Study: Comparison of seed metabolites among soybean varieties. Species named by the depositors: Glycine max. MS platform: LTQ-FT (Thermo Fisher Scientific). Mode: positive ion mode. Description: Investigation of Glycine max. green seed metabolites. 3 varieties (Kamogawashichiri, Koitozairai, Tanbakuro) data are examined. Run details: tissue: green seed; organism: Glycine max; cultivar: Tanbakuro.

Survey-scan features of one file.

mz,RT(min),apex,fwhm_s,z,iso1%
810.397,0.24,2.1e3,27,-,-
612.209,0.24,8.8e2,19,-,-
578.311,0.29,9.0e2,21,-,-
1123.700,0.33,1.9e3,29,1,53
1103.754,0.33,1.1e3,16,-,-
198.185,0.42,1.3e3,35,-,-
249.206,0.47,1.3e3,13,-,-
610.311,0.47,7.5e2,127,-,-
382.029,0.51,1.2e3,54,-,-
1119.859,0.51,9.2e2,65,-,-
266.234,0.64,2.5e3,13,-,-
1101.823,0.64,8.2e2,106,-,-
608.775,0.69,9.3e2,13,-,-
378.016,0.73,1.9e3,18,-,-
378.050,0.73,8.4e2,40,-,-
376.019,0.77,2.0e3,40,-,-
1494.538,0.77,1.1e3,48,-,-
189.015,0.77,7.8e2,74,-,-
1118.773,0.82,2.7e3,21,-,-
570.826,0.82,1.1e3,24,-,-
1120.822,0.82,7.8e2,53,-,-
612.209,0.86,8.3e2,49,-,-
376.059,0.86,7.2e2,46,-,-
541.281,0.91,1.4e3,54,-,-
198.185,0.91,1.3e3,24,-,-
188.018,0.95,8.0e2,53,-,-
266.228,0.95,8.0e2,47,-,-
559.342,0.95,7.3e2,56,-,-
611.288,1.00,1.1e3,73,-,-
607.266,1.00,9.4e2,79,-,-
235.177,1.04,1.7e3,35,1,23
610.300,1.09,1.0e3,83,-,-
608.274,1.09,9.7e2,74,-,-
199.029,1.09,9.2e2,40,-,-
1148.763,1.13,9.8e2,45,-,-
1120.694,1.13,7.7e2,41,-,-
1118.773,1.23,2.3e3,39,-,-
266.233,1.23,2.3e3,54,-,-
249.206,1.23,1.8e3,98,-,-
376.019,1.23,1.6e3,17,-,-
